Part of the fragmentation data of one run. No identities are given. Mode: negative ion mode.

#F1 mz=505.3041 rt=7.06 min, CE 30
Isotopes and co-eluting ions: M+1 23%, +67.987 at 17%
{"mzs": [255.2332, 280.2376, 249.0618, 277.2164, 279.2345, 505.3070], "intensities": [999, 356, 186, 129, 102, 76]}

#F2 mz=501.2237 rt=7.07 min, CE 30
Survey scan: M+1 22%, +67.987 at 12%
{"mzs": [152.9956], "intensities": [999]}

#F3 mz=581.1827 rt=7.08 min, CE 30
{"mzs": [225.0074, 299.0453, 164.9857, 281.2491, 206.9972, 152.9857, 581.1878, 243.0184, 277.2184, 148.9920], "intensities": [999, 242, 193, 146, 131, 114, 106, 99, 98, 76]}

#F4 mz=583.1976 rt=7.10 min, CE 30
{"mzs": [227.0048, 225.0079, 583.2007, 152.9916, 166.9850, 301.0456, 226.0107, 164.9881, 245.0201, 281.2475], "intensities": [999, 387, 327, 261, 212, 176, 161, 146, 126, 108]}

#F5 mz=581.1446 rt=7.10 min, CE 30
{"mzs": [225.0076, 299.0447, 164.9864, 581.1494, 281.2489, 243.0179, 152.9862, 206.9980, 182.9968, 148.9918], "intensities": [999, 231, 177, 152, 144, 108, 98, 95, 67, 59]}

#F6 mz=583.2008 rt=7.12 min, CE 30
{"mzs": [227.0046, 225.0083, 301.0440, 583.2012, 226.0121, 236.9278, 245.0171, 166.9830, 100.9335, 334.9381], "intensities": [999, 430, 318, 187, 176, 137, 123, 112, 110, 104]}

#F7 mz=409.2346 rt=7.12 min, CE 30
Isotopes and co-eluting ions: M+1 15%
{"mzs": [152.9955, 241.2203], "intensities": [999, 68]}

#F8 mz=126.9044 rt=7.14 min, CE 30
{"mzs": [126.9052], "intensities": [999]}

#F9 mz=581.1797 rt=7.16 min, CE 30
{"mzs": [225.0077, 299.0446, 164.9860, 281.2492, 152.9855, 206.9976, 125.0242, 243.0179, 148.9907], "intensities": [999, 242, 212, 136, 108, 99, 90, 83, 58]}

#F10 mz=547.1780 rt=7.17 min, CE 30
{"mzs": [379.2863, 347.2601, 185.0226], "intensities": [999, 69, 22]}

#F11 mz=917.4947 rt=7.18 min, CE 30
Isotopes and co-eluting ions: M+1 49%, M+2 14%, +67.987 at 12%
{"mzs": [447.2535, 279.2331, 917.4971, 483.2722], "intensities": [999, 587, 578, 65]}

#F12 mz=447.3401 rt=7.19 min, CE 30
{"mzs": [279.2335, 185.0221], "intensities": [999, 21]}

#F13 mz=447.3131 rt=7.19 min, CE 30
{"mzs": [279.2335, 185.0222], "intensities": [999, 26]}

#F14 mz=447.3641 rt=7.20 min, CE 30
{"mzs": [279.2335, 185.0223], "intensities": [999, 27]}

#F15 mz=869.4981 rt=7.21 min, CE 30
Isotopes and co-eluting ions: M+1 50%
{"mzs": [447.2528, 279.2327, 421.2369, 185.0220, 253.2175], "intensities": [999, 682, 564, 481, 267]}

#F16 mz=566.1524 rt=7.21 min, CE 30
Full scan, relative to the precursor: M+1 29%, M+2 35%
{"mzs": [193.9078, 530.1760, 249.9344, 177.9127, 163.8964, 441.1524, 436.1956, 194.9160, 235.9201, 267.9463], "intensities": [999, 556, 317, 280, 144, 133, 95, 86, 81, 78]}

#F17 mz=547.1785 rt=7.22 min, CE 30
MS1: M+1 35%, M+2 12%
{"mzs": [379.2862, 164.9049, 193.9080, 178.8843, 194.9155, 547.1794, 347.2613, 210.9107, 267.9442, 178.9206], "intensities": [999, 123, 123, 110, 79, 72, 61, 47, 42, 40]}

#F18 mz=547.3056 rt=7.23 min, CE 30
{"mzs": [379.2862, 178.8842, 164.9048, 193.9082, 194.9159, 347.2594, 210.9108, 167.0107, 249.9335, 178.9208], "intensities": [999, 113, 105, 105, 81, 80, 50, 45, 35, 35]}

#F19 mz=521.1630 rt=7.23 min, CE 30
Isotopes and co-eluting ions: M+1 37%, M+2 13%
{"mzs": [193.9079, 164.9041, 178.8846, 250.9417, 194.9160, 178.9206, 266.9373, 248.9261, 210.9101, 521.1671], "intensities": [999, 939, 840, 825, 608, 541, 290, 271, 262, 244]}

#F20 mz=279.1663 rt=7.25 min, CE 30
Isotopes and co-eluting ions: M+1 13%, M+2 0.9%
{"mzs": [279.2357], "intensities": [999]}

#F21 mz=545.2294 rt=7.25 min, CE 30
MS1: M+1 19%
{"mzs": [279.2333, 447.2509, 185.0221, 192.9209], "intensities": [999, 44, 30, 21]}

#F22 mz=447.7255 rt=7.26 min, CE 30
{"mzs": [280.2368, 279.2335, 185.0220, 110.9850], "intensities": [999, 874, 27, 21]}

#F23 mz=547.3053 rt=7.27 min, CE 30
{"mzs": [379.2865, 164.9047, 193.9075, 178.8846, 194.9151, 347.2596, 210.9099, 178.9202, 167.0112, 249.9336], "intensities": [999, 133, 124, 108, 107, 72, 68, 51, 46, 36]}

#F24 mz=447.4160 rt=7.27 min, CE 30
{"mzs": [279.2335, 185.0219], "intensities": [999, 27]}

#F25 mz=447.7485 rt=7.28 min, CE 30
{"mzs": [280.2368, 279.2335], "intensities": [999, 401]}

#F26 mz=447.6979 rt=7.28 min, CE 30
{"mzs": [279.2332, 280.2368, 185.0224], "intensities": [999, 397, 23]}

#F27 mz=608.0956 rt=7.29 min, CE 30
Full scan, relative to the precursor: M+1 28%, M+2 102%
{"mzs": [572.1186, 235.8510, 249.8663, 236.8578, 219.8571, 291.8752, 277.8584, 405.1050, 242.8907], "intensities": [999, 292, 235, 96, 85, 69, 59, 56, 42]}

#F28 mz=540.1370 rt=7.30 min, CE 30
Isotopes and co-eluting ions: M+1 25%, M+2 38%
{"mzs": [193.9072, 504.1586, 249.9345, 255.2319, 267.9454, 177.9137, 194.9180, 235.9183, 163.8980, 250.9420], "intensities": [999, 361, 267, 230, 215, 199, 134, 123, 103, 94]}

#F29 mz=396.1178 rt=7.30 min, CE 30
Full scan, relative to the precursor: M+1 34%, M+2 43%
{"mzs": [118.8996, 119.9077, 135.9026, 103.9129, 360.1385], "intensities": [999, 490, 348, 299, 117]}

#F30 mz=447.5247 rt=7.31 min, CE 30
{"mzs": [279.2336, 185.0221], "intensities": [999, 25]}

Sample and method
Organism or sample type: Ipomoea batatas
Instrument: Shimadzu LCMS-9030
Run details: strain: Atacama; material: leaves; method: reversed-phase C18, negative mode, Shimadzu LCMS-9030 qTOF; extract: 80% methanol; chromatography: Reversed phase; Shim pack Velox C18 (100 x 2.1 mm, 2.7 um)
Project: Metabolomic profiles of sweet potato (Ipomoea batatas) cultivars: Insights into biochemical differences
